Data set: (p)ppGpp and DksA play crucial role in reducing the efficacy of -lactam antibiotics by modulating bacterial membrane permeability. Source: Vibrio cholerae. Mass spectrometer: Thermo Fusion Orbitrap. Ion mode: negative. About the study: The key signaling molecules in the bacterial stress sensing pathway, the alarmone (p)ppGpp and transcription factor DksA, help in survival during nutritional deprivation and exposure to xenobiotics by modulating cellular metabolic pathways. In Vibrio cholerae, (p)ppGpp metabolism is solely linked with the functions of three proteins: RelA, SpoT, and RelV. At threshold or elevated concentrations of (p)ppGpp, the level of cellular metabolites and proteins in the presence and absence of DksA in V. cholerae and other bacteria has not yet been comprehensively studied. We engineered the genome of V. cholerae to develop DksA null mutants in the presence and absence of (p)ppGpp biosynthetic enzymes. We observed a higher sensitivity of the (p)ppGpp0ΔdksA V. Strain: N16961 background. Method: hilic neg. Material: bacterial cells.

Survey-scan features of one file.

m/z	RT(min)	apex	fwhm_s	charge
586.7903	6.79	6.2e3	28	-
602.7640	6.79	5.4e3	18	-
232.8374	6.79	5.4e3	25	-
682.7691	6.79	5.1e3	27	-
127.0399	6.79	4.8e3	43	-
176.8433	6.82	1.8e4	43	-
391.0212	6.82	1.1e4	67	-
124.0402	6.82	8.4e3	53	-
524.7723	6.82	8.1e3	27	-
151.0400	6.82	7.1e3	62	-
143.9913	6.82	6.8e3	32	-
360.9709	6.82	6.6e3	32	-
535.5863	6.82	5.2e3	18	-
430.8548	6.82	5.1e3	46	-
578.7195	6.82	5.0e3	16	-
235.0759	6.85	3.4e4	9	-
178.8429	6.85	1.5e4	43	-
502.7896	6.85	1.1e4	35	-
180.8398	6.85	9.1e3	12	-
262.8456	6.85	7.9e3	30	-
474.2217	6.85	7.5e3	50	-
435.2697	6.85	7.2e3	87	-
360.8227	6.85	7.0e3	18	-
387.2755	6.85	6.8e3	27	-
123.0279	6.85	5.2e3	48	-
240.7983	6.85	4.7e3	14	-
101.0242	6.88	4.9e4	34	-
118.9694	6.88	2.1e4	34	-
584.7927	6.88	7.7e3	32	-
354.8594	6.88	7.4e3	30	-
608.8371	6.88	6.8e3	19	-
372.8645	6.88	6.0e3	27	-
141.0920	6.88	5.9e3	51	-
344.8487	6.88	5.7e3	23	-
452.8366	6.88	5.4e3	34	-
246.8716	6.88	5.1e3	19	-
336.8880	6.88	5.1e3	18	-
78.9187	6.88	4.9e3	21	-
189.0880	6.91	4.7e4	7	-
725.2362	6.91	3.8e4	7	1
701.1918	6.91	1.9e4	7	-
236.9186	6.91	1.3e4	30	-
823.2139	6.91	1.1e4	5	-
227.0441	6.91	9.9e3	7	-
162.9398	6.91	6.4e3	34	-
265.1481	6.91	5.4e3	39	-
360.9325	6.91	5.3e3	21	-
199.0976	6.91	4.7e3	16	-
150.0018	6.94	1.1e4	66	-
212.8741	6.94	7.0e3	30	-
330.8147	6.94	7.0e3	30	-
312.1722	6.94	5.9e3	35	-
432.8729	6.94	5.8e3	18	-
264.8429	6.94	5.7e3	32	-
241.1811	6.94	5.3e3	51	-
99.0062	6.97	2.3e4	30	-
254.8848	6.97	1.6e4	32	-
159.9652	6.97	1.6e4	34	-
368.8931	6.97	9.5e3	23	-
95.0249	6.97	7.6e3	67	-
532.8422	6.97	5.6e3	12	-
230.8456	6.97	5.4e3	21	-
167.9832	6.97	5.3e3	34	-
378.8854	6.97	5.2e3	19	-
171.0661	6.97	5.2e3	119	-
346.7886	6.99	1.2e4	34	-
334.8958	6.99	1.1e4	18	-
178.8404	6.99	1.1e4	48	-
310.8513	6.99	9.9e3	28	-
548.8168	6.99	8.9e3	44	-
270.9161	6.99	8.0e3	28	-
230.8403	6.99	7.7e3	28	-
526.7689	6.99	5.9e3	28	-
110.0246	6.99	5.9e3	58	-
103.0399	6.99	5.8e3	50	-
183.1026	6.99	5.6e3	37	-
466.8701	6.99	5.4e3	23	-
370.8907	6.99	5.3e3	16	-
262.9553	6.99	5.2e3	14	-
442.8256	6.99	4.9e3	23	-
134.9255	7.02	1.5e4	27	-
228.8481	7.02	1.1e4	34	-
246.8143	7.02	9.7e3	35	-
145.0869	7.02	9.4e3	121	-
248.8114	7.02	9.4e3	30	-
328.8227	7.02	8.9e3	9	-
272.8380	7.02	6.9e3	12	-
318.8644	7.02	6.2e3	28	-
112.9991	7.02	5.5e3	44	-
144.0664	7.02	5.5e3	37	-
270.8588	7.05	3.6e4	30	-
827.2682	7.05	2.9e4	5	-
466.8128	7.05	2.5e4	14	-
160.9492	7.05	2.3e4	14	-
272.8562	7.05	1.7e4	27	-
326.8252	7.05	1.6e4	23	-
468.8104	7.05	1.5e4	14	-
526.8341	7.05	1.2e4	16	-
424.8024	7.05	1.1e4	12	-
370.8150	7.05	9.6e3	27	-
